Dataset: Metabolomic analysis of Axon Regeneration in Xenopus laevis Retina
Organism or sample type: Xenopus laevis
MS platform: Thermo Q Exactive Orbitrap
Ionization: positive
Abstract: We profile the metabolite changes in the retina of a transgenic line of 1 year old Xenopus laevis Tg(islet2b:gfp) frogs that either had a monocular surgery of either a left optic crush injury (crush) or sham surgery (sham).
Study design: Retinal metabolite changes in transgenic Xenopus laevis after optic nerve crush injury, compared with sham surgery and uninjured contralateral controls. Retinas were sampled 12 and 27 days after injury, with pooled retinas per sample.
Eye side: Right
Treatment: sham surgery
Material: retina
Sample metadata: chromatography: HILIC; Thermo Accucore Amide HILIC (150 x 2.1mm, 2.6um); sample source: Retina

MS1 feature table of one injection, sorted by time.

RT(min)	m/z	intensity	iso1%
1.74	316.2373	1.5e5	-
1.74	317.2101	1.4e5	-
1.74	381.2986	1.4e5	-
1.74	384.3094	1.3e5	-
1.74	295.0873	1.3e5	-
1.74	230.0587	1.3e5	-
1.74	567.3468	1.2e5	-
1.74	280.1898	1.2e5	-
1.74	475.3626	1.2e5	-
1.74	402.1685	1.2e5	-
1.74	281.1097	1.1e5	-
1.74	209.0737	1.1e5	-
1.74	428.3357	1.1e5	-
1.74	124.0585	1.1e5	-
1.74	567.3620	1.0e5	-
1.74	265.0785	1.0e5	-
1.74	656.3924	9.7e4	-
1.74	164.0814	9.6e4	-
1.74	356.2782	9.4e4	-
1.74	466.4087	9.3e4	-
1.74	537.2576	9.0e4	-
1.74	458.3459	8.9e4	-
1.74	515.3180	8.7e4	-
1.74	234.1329	8.2e4	-
1.74	499.4016	7.9e4	-
1.74	168.1127	7.6e4	-
1.74	659.5809	7.4e4	-
1.74	630.4764	7.3e4	-
1.76	412.3407	2.2e5	-
1.76	206.0760	1.8e5	-
1.76	228.1951	1.1e5	-
1.76	294.2265	9.2e4	-
1.76	189.0475	8.4e4	-
1.77	497.3721	1.1e5	-
1.77	284.3214	1.1e5	-
1.77	133.0731	1.0e5	-
1.79	106.0864	5.1e5	-
1.81	208.1173	5.1e5	-
1.81	148.0964	3.4e5	-
1.81	424.3042	3.4e5	-
1.81	116.0706	1.2e5	-
1.81	139.0862	6.9e4	-
1.83	210.1329	7.8e5	8
1.83	181.0424	1.7e5	-
1.83	197.0938	1.7e5	-
1.83	396.2731	1.6e5	-
1.83	157.0968	1.4e5	-
1.83	283.1741	1.2e5	-
1.83	256.1499	9.7e4	-
1.83	149.0706	9.3e4	-
1.83	472.3613	9.0e4	-
1.83	338.2597	8.0e4	-
1.84	173.1069	7.6e5	-
1.84	333.2048	3.7e5	-
1.84	299.1995	2.2e5	-
1.84	163.1112	1.1e5	-
1.84	371.0139	7.0e4	-
1.86	261.1300	8.7e5	14
1.86	300.3250	7.8e5	25
1.86	324.1500	7.8e5	29
1.86	88.1124	7.6e5	-
1.86	146.1171	6.6e5	-
1.86	305.1559	5.4e5	-
1.86	282.3145	4.8e5	-
1.86	416.2264	4.6e5	22
1.86	141.1382	3.8e5	-
1.86	228.2679	3.0e5	-
1.86	346.3092	2.5e5	-
1.86	167.1538	2.3e5	-
1.86	330.2263	2.1e5	-
1.86	277.1039	1.9e5	-
1.86	321.1299	1.9e5	-
1.86	314.3042	1.9e5	-
1.86	263.0880	1.8e5	-
1.86	233.2005	1.8e5	-
1.86	352.1812	1.5e5	-
1.86	318.2780	1.5e5	-
1.86	258.2783	1.5e5	-
1.86	270.2782	1.4e5	-
1.86	319.2944	1.3e5	-
1.86	390.2392	1.3e5	-
1.86	285.2891	1.3e5	-
1.86	312.2886	1.3e5	-
1.86	348.3248	1.2e5	-
1.86	358.2575	1.1e5	-
1.86	611.3728	1.1e5	-
1.86	233.0778	9.6e4	-
1.86	320.2935	9.4e4	-
1.86	242.2834	9.4e4	-
1.86	101.1075	8.8e4	-
1.86	85.0674	8.2e4	-
1.86	462.2965	7.7e4	-
1.86	79.0216	7.6e4	-
1.86	322.1342	7.4e4	-
1.86	393.2080	6.8e4	-
1.88	84.0578	6.2e5	-
1.88	252.1433	2.8e5	-
1.88	276.1842	1.4e5	-
1.88	462.2402	9.8e4	-
1.90	334.2081	7.5e4	-
1.98	540.8882	7.4e5	-
1.98	571.9304	4.5e5	-
1.98	366.2416	4.2e5	25
1.98	406.2727	3.6e5	-
1.98	341.1485	2.9e5	-
1.98	581.9146	2.8e5	-
1.98	550.8725	2.8e5	-
1.98	523.8614	2.7e5	-
1.98	557.9149	2.7e5	-
1.98	344.1118	2.4e5	-
1.98	552.9082	2.3e5	-
1.98	576.9078	2.2e5	-
1.98	562.8926	2.0e5	-
1.98	526.8725	1.9e5	-
1.98	595.9302	1.8e5	-
1.98	450.2624	1.8e5	-
1.98	806.0952	1.7e5	-
1.98	410.2313	1.3e5	-
1.98	368.2572	1.2e5	-
1.98	538.8927	1.2e5	-
1.98	583.8825	1.2e5	-
1.98	326.2103	8.3e4	-
2.00	564.8882	7.9e5	16
2.00	597.8983	1.9e5	-
2.00	567.8989	1.1e5	-
2.00	823.1217	8.8e4	-
2.00	370.2002	8.0e4	-
2.02	72.0813	8.0e5	-
2.02	144.9818	4.9e5	-
2.02	151.0961	1.5e5	-
2.02	166.1069	1.1e5	-
2.02	809.1062	7.9e4	-
2.04	537.8772	4.0e5	-
2.04	200.0040	1.5e5	-
2.05	193.0967	3.9e5	-
2.05	398.2402	3.2e5	-
2.05	572.9143	2.1e5	-
2.05	589.9405	1.4e5	-
2.05	535.8819	7.2e4	-
2.07	240.0269	6.2e5	-
2.07	196.0034	4.8e5	-
2.07	533.8821	3.2e5	-
2.07	146.9799	2.6e5	-
2.07	203.9949	2.4e5	-
2.07	592.9199	2.2e5	-
2.07	593.9038	2.0e5	-
2.07	530.3458	1.2e5	-
2.07	239.1235	9.5e4	-
2.07	211.1071	9.0e4	-
2.07	439.3809	8.5e4	-
2.07	228.0068	8.1e4	-
2.09	242.0224	2.4e5	-
2.09	226.0114	2.3e5	-
2.09	165.0505	1.4e5	-
2.09	83.0682	8.1e4	-
2.11	591.9358	8.5e5	25
2.11	560.8938	6.9e5	22
2.11	551.8934	5.3e5	21
2.11	577.9205	4.8e5	-
2.11	220.0897	3.6e5	-
2.11	325.1172	3.5e5	-
2.11	215.9827	3.4e5	-
2.11	437.1921	3.1e5	-
2.11	568.9198	2.3e5	-
2.11	457.2757	2.2e5	-
2.11	389.2649	1.9e5	-
2.11	225.0713	1.8e5	-
2.11	546.8781	1.7e5	-
2.11	519.8665	1.7e5	-
2.11	421.3410	1.6e5	-
2.11	205.9931	1.3e5	-
2.11	596.9146	1.3e5	-
2.11	237.0297	1.3e5	-
2.11	610.9303	1.2e5	-
2.11	101.1075	1.2e5	-
2.11	620.9145	1.1e5	-
2.11	422.3826	1.0e5	-
2.11	168.1127	9.7e4	-
2.11	467.3255	8.6e4	-
2.11	464.2781	6.9e4	-
2.12	399.2494	8.5e5	22
2.12	430.2423	8.5e5	23
2.12	429.3714	7.7e5	33
2.12	318.2911	7.5e5	23
2.12	173.1069	6.9e5	14
2.12	299.1204	6.7e5	-
2.12	483.1640	6.5e5	-
2.12	452.3204	6.3e5	21
2.12	305.1560	6.1e5	-
2.12	301.2152	6.1e5	29
2.12	360.3612	6.0e5	-
2.12	339.2519	5.8e5	-
2.12	532.3827	5.5e5	35
2.12	488.3566	5.2e5	30
2.12	268.2109	5.0e5	-
2.12	576.4088	4.8e5	35
2.12	444.3305	4.5e5	32
2.12	219.0944	4.3e5	-
2.12	522.3176	4.2e5	-
2.12	566.3437	4.1e5	-
2.12	620.4349	4.0e5	31
2.12	610.3698	4.0e5	-
2.12	349.2726	3.9e5	18
2.12	394.3515	3.8e5	24
2.12	231.1266	3.8e5	-
2.12	478.2915	3.7e5	29
2.12	111.0917	3.5e5	-
2.12	680.4782	3.5e5	-
2.12	400.3045	3.5e5	-
2.12	337.1453	3.5e5	-
2.12	88.1124	3.4e5	-
2.12	207.1122	3.4e5	-
2.12	473.2632	3.4e5	37
2.12	440.4085	3.3e5	32
2.12	438.3776	3.1e5	-
2.12	139.1226	3.1e5	-
2.12	482.4037	3.0e5	25
2.12	698.4220	2.8e5	32
2.12	313.3202	2.7e5	-
2.12	282.3147	2.7e5	-
2.12	333.2049	2.7e5	-
2.12	447.3567	2.7e5	-
2.12	434.2654	2.6e5	-
2.12	349.1822	2.6e5	-
2.12	299.3048	2.5e5	-
2.12	271.2735	2.5e5	-
2.12	277.0768	2.5e5	-
2.12	424.3619	2.5e5	-
2.12	380.3358	2.5e5	30
2.12	415.2101	2.4e5	-
2.12	411.1608	2.4e5	-
2.12	410.3464	2.4e5	-
2.12	444.3071	2.4e5	-
2.12	336.3097	2.4e5	-
2.12	366.3202	2.3e5	-
2.12	526.4298	2.2e5	-
2.12	342.1008	2.2e5	-
2.12	79.9902	2.2e5	-
2.12	708.5093	2.2e5	-
2.12	468.3881	2.2e5	-
2.12	454.3724	2.2e5	-
2.12	322.2941	2.2e5	-
2.12	328.1103	2.1e5	-
2.12	346.3093	2.1e5	-
2.12	664.4610	2.1e5	-
2.12	547.2787	2.1e5	-
2.12	277.1040	1.9e5	-
2.12	164.0396	1.9e5	-
2.12	512.4144	1.8e5	-
2.12	167.1539	1.7e5	-
2.12	245.1099	1.7e5	-
2.12	301.2840	1.7e5	-
2.12	376.2579	1.6e5	-
2.12	301.0743	1.5e5	-
2.12	263.0881	1.5e5	-
2.12	207.1585	1.5e5	-
2.12	708.4872	1.5e5	-
2.12	449.3472	1.5e5	-
2.12	312.2886	1.5e5	-
2.12	221.0737	1.5e5	-
2.12	558.8988	1.4e5	-
2.12	348.3249	1.4e5	-
2.12	366.2910	1.4e5	-
2.12	524.3146	1.3e5	-
2.12	321.2414	1.3e5	-
2.12	329.3151	1.3e5	-
2.12	612.3664	1.3e5	-
2.12	368.4239	1.3e5	-
2.12	483.2470	1.3e5	-
2.12	449.2860	1.3e5	-
2.12	568.3401	1.3e5	-
2.12	149.0818	1.3e5	-
2.12	484.3828	1.3e5	-
2.12	220.1173	1.3e5	-
2.12	579.8886	1.2e5	-
2.12	493.3120	1.1e5	-
2.12	452.3931	1.1e5	-
2.12	655.3991	1.1e5	-
2.12	206.0783	1.1e5	-
2.12	472.3617	1.1e5	-
2.12	564.3572	1.1e5	-
2.12	295.0873	1.1e5	-
2.12	127.1228	1.1e5	-
2.12	752.5131	1.0e5	-
2.12	365.1561	1.0e5	-
2.12	326.2526	9.7e4	-
2.12	202.1796	9.6e4	-
2.12	96.0576	9.4e4	-
2.12	242.2834	9.3e4	-
2.12	308.2785	9.3e4	-
2.12	436.2622	9.1e4	-
2.12	267.2099	9.0e4	-
2.12	316.2374	8.7e4	-
2.12	190.1432	8.4e4	-
2.12	368.1416	8.4e4	-
2.12	387.0860	8.2e4	-
2.12	315.1945	8.1e4	-
2.12	127.0864	8.0e4	-
2.12	713.4194	7.7e4	-
2.12	480.3515	7.5e4	-
2.12	91.0544	7.0e4	-
2.12	334.2859	6.9e4	-
2.14	240.1797	7.4e5	13
2.14	298.1276	6.9e5	-
2.14	416.2265	4.5e5	-
2.14	328.2318	2.9e5	-
2.14	233.2005	2.7e5	-
2.14	330.2263	2.3e5	-
2.14	314.3043	2.1e5	-
2.14	285.2891	2.0e5	-
2.14	252.1433	2.0e5	-
2.14	283.1742	1.8e5	-
2.14	197.0938	1.5e5	-
2.14	358.2575	1.5e5	-
2.14	321.1300	1.3e5	-
2.14	243.1548	1.2e5	-
2.14	378.1968	1.2e5	-
2.14	103.0948	1.2e5	-
2.14	338.2597	1.2e5	-
2.14	197.1280	1.1e5	-
2.14	270.2783	1.1e5	-
2.14	276.1842	9.0e4	-
2.14	457.2926	8.6e4	-
2.14	614.4816	8.6e4	-
2.16	91.1135	5.4e5	-
2.16	69.0453	3.9e5	-
2.16	101.0711	3.7e5	-
2.16	81.0438	1.2e5	-
2.16	100.0759	1.1e5	-
2.16	165.0780	1.1e5	-
2.16	70.0657	9.0e4	-
2.18	284.3385	1.3e5	-
2.19	146.1172	6.5e5	-
2.19	432.2790	6.4e5	-
2.19	334.1580	2.9e5	-
2.19	176.0912	1.8e5	-
2.19	284.3222	1.4e5	-
2.19	318.2782	1.3e5	-
2.19	116.0319	9.4e4	-
2.19	125.0708	9.2e4	-
2.19	285.2092	8.5e4	-
2.19	254.1589	8.0e4	-
2.19	435.2688	7.2e4	-
2.21	635.3648	1.7e5	-
2.21	318.2173	6.8e4	-
2.23	599.3882	3.5e5	38
2.25	139.0498	3.0e5	-
2.25	345.1644	1.8e5	-
2.26	83.0525	7.4e4	-
2.28	322.1344	7.8e4	-
2.31	352.1812	3.7e5	33
2.33	298.3458	1.4e5	-
2.38	80.0499	2.2e5	-
2.44	150.0579	1.1e5	-
2.44	388.3923	8.4e4	-
2.45	583.8817	7.8e4	-
2.47	564.8882	7.3e5	-
2.47	540.8881	4.8e5	-
2.47	537.8770	4.1e5	-
2.47	597.9094	2.5e5	-
2.47	583.8936	1.8e5	-
2.47	614.9359	1.4e5	-
2.47	600.9200	9.5e4	-
2.51	205.9931	1.0e5	-
2.51	366.3202	8.5e4	-
2.51	202.9936	7.3e4	-
2.54	367.2831	5.6e5	25
2.54	196.0034	3.9e5	-
2.54	83.0564	3.3e5	-
2.54	429.3713	2.8e5	-
2.54	215.9827	2.7e5	-
2.54	79.0295	2.5e5	-
2.54	339.2518	2.4e5	-
2.54	299.1203	1.8e5	-
2.54	226.0114	1.5e5	-
2.54	242.0224	1.5e5	-
2.54	533.8819	1.4e5	-
2.54	447.3566	1.2e5	-
2.54	165.0505	1.2e5	-
2.54	166.1069	1.1e5	-
2.54	225.0713	1.1e5	-
2.54	284.2122	1.0e5	-
2.54	421.3410	8.6e4	-
2.54	589.9406	7.3e4	-
2.54	419.3254	7.2e4	-
2.56	432.2367	8.4e5	25
2.56	393.2846	5.2e5	24
2.56	180.0585	4.9e5	-
2.56	574.9093	4.7e5	25
2.56	240.0269	3.6e5	-
2.56	591.9358	3.3e5	26
2.56	327.1328	2.8e5	-
2.56	399.2493	2.8e5	-
2.56	560.8937	2.6e5	24
2.56	551.8933	2.2e5	-
2.56	577.9204	2.0e5	-
2.56	203.9949	1.8e5	-
2.56	193.1429	1.4e5	-
2.56	680.4781	1.3e5	-
2.56	220.0897	1.2e5	-
